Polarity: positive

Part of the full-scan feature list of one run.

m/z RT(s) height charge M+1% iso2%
351.071 308 5.4e1 - - -
596.165 308 4.9e1 - - -
553.256 309 2.8e1 - - -
537.248 310 1.9e1 - - -
141.959 311 3.8e1 - - -
469.134 311 2.5e1 - - -
640.193 311 4.9e1 - - -
130.965 311 4.5e1 - - -
336.182 312 5.8e1 - - -
128.952 312 4.5e1 - - -
800.167 312 3.5e1 - - -
607.160 312 4.4e1 - - -
141.961 313 4.5e1 - - -
102.013 313 1.7e1 - - -
111.017 314 3.6e1 - - -
186.963 314 2.7e1 - - -
743.234 315 4.2e1 - - -
509.131 315 3.6e1 - - -
777.253 315 2.1e1 - - -
401.160 315 5.7e1 - - -
550.237 316 3.9e1 - - -
105.033 316 2.3e1 - - -
149.022 317 3.4e1 - - -
588.072 318 5.6e1 - - -
1008.698 318 2.2e1 - - -
766.295 318 1.9e1 - - -
1042.159 318 1.8e1 - - -
1530.295 318 6.6e1 - - -
525.114 318 4.8e1 - - -
158.003 319 2.2e1 - - -
1008.234 319 2.0e1 - - -
771.199 320 4.5e1 - - -
469.042 320 4.1e1 - - -
301.074 320 2.4e1 - - -
999.243 320 2.2e1 - - -
154.991 321 1.6e1 - - -
507.111 321 7.1e1 - - -
845.196 321 6.7e1 - - -
801.194 322 3.1e1 - - -
133.097 322 2.3e1 - - -
713.200 322 2.2e1 - - -
130.968 323 4.3e1 - - -
266.054 323 3.7e1 - - -
186.957 324 3.2e1 - - -
158.006 325 2.1e1 - - -
112.013 325 2.0e1 - - -
520.224 326 7.1e1 1 37 -
130.966 326 4.8e1 - - -
141.958 327 4.5e1 - - -
465.224 327 4.3e1 - - -
113.964 328 5.9e1 - - -
491.113 328 8.5e1 - - -
685.152 328 2.1e1 - - -
741.191 329 3.1e1 1 55 -
509.139 330 3.6e1 - - -
158.004 330 2.6e1 - - -
963.254 331 4.2e1 - - -
845.208 331 2.1e1 - - -
746.189 332 8.6e1 - - -
771.209 332 6.9e1 - - -
128.956 332 3.7e1 - - -
747.202 332 3.2e1 - - -
671.190 332 8.9e1 - - -
759.204 332 8.2e1 - - -
711.190 332 2.7e1 - - -
791.133 332 2.0e1 - - -
463.204 332 1.8e1 - - -
714.190 333 4.6e1 - - -
285.166 333 4.2e1 - - -
715.186 334 6.6e1 - - -
716.174 334 2.6e1 - - -
127.039 334 2.1e1 - - -
452.240 334 2.0e1 - - -
613.292 335 4.5e1 - - -
557.160 335 4.3e1 - - -
595.291 336 8.4e1 - - -
497.197 337 5.6e1 - - -
743.222 338 1.7e1 - - -
563.272 339 9.0e1 - - -
519.254 339 5.8e1 - - -
141.960 340 4.5e1 - - -
186.958 340 3.5e1 - - -
766.288 340 3.5e1 - - -
130.967 341 4.8e1 - - -
331.085 341 2.0e1 - - -
111.981 341 1.8e1 - - -
158.001 342 2.9e1 - - -
112.016 342 2.4e1 - - -
112.962 343 1.6e1 - - -
493.129 343 6.8e1 - - -
515.245 343 3.9e1 - - -
788.114 343 2.0e1 - - -
773.243 344 5.9e1 - - -
768.287 344 3.4e1 - - -
671.178 344 3.0e1 - - -
757.214 344 2.2e1 - - -
772.204 345 8.1e1 - - -
141.960 345 4.3e1 - - -
110.016 346 1.8e1 - - -
1313.311 348 2.4e1 - - -
